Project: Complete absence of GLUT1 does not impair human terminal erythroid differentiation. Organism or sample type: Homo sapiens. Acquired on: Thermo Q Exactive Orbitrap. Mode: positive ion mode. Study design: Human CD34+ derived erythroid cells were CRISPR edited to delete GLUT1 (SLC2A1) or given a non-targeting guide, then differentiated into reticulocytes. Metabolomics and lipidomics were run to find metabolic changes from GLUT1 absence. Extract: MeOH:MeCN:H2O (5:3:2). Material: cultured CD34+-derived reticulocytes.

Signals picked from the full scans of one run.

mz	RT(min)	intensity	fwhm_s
70.9426	3.93	1.9e5	12
180.0216	3.93	1.3e5	7
304.8914	3.93	1.3e5	3
184.9890	3.93	1.2e5	8
152.4890	3.93	1.2e5	12
250.3847	3.93	1.1e5	4
69.4929	3.93	1.0e5	7
243.8992	3.93	8.9e4	8
273.8910	3.93	8.5e4	5
387.8134	3.93	7.4e4	8
392.7919	3.93	7.3e4	5
505.7484	3.93	6.9e4	6
454.6929	3.93	6.0e4	8
160.9694	3.93	6.0e4	9
93.0049	3.93	5.5e4	3
224.0114	3.94	2.3e5	8
464.7219	3.94	1.9e5	7
316.8908	3.94	1.8e5	7
148.4743	3.94	1.7e5	10
264.8860	3.94	1.5e5	5
133.9744	3.94	1.3e5	3
90.9039	3.94	1.2e5	11
294.8624	3.94	1.0e5	11
364.7974	3.94	1.0e5	6
175.4917	3.94	9.0e4	5
110.9643	3.94	8.5e4	11
71.9302	3.94	8.3e4	5
102.1282	3.94	7.9e4	3
271.8939	3.94	6.2e4	3
167.9818	3.94	6.1e4	6
332.9107	3.94	5.1e4	4
81.9382	3.94	1.2e5	7
160.9643	3.94	1.2e5	11
87.5058	3.94	9.7e4	3
245.8547	3.94	7.5e4	5
125.9566	3.94	5.7e4	6
92.0066	3.95	2.8e5	8
119.9572	3.95	2.3e5	13
126.9555	3.95	2.0e5	6
300.9201	3.95	2.0e5	7
135.9921	3.95	1.5e5	8
98.9697	3.95	1.3e5	10
89.0035	3.95	1.3e5	5
313.9283	3.95	1.3e5	8
197.0006	3.95	1.2e5	10
190.9433	3.95	1.2e5	10
101.0116	3.95	1.1e5	5
94.9662	3.95	1.0e5	7
108.5232	3.95	1.0e5	4
278.8611	3.95	8.9e4	12
226.8966	3.95	8.4e4	8
356.7659	3.95	8.4e4	10
88.0108	3.95	7.0e4	2
92.3937	3.95	4.4e4	3
81.9996	3.95	1.5e5	5
213.9460	3.95	1.1e5	4
366.7972	3.95	9.2e4	5
201.9907	3.95	8.2e4	12
102.9548	3.95	6.9e4	6
295.8702	3.96	1.8e5	11
354.7682	3.96	1.7e5	8
857.3688	3.96	1.3e5	3
363.7894	3.96	1.1e5	6
290.8869	3.96	9.3e4	6
714.8915	3.96	8.4e4	3
357.8230	3.96	7.1e4	4
236.8777	3.96	4.3e4	3
68.4905	3.97	1.6e5	12
247.8629	3.97	1.4e5	6
100.0636	3.97	1.4e5	3
100.0397	3.97	1.4e5	3
193.4329	3.97	1.1e5	5
218.8673	3.97	9.8e4	10
133.9599	3.97	9.3e4	10
395.7948	3.97	8.6e4	8
306.8938	3.97	8.5e4	7
80.0502	3.97	7.9e4	33
245.8653	3.97	7.5e4	8
170.9850	3.97	6.8e4	13
163.9648	3.97	6.0e4	14
582.6566	3.97	6.0e4	5
319.7928	3.97	5.3e4	4
263.9083	3.97	5.0e4	3
133.9745	3.98	1.5e5	3
108.5249	3.98	7.1e4	5
297.8675	3.98	6.6e4	9
125.4717	3.98	6.4e4	4
132.9747	3.98	1.1e5	7
83.4988	3.98	6.7e4	6
779.5172	3.99	1.8e5	2
291.8842	3.99	1.6e5	12
193.9889	3.99	1.5e5	8
217.8599	3.99	8.3e4	11
147.9519	3.99	8.1e4	9
283.8978	3.99	5.0e4	4
272.9017	3.99	2.1e5	10
275.8644	3.99	1.7e5	9
143.9626	3.99	1.6e5	9
172.9906	3.99	1.5e5	2
113.9408	3.99	1.5e5	9
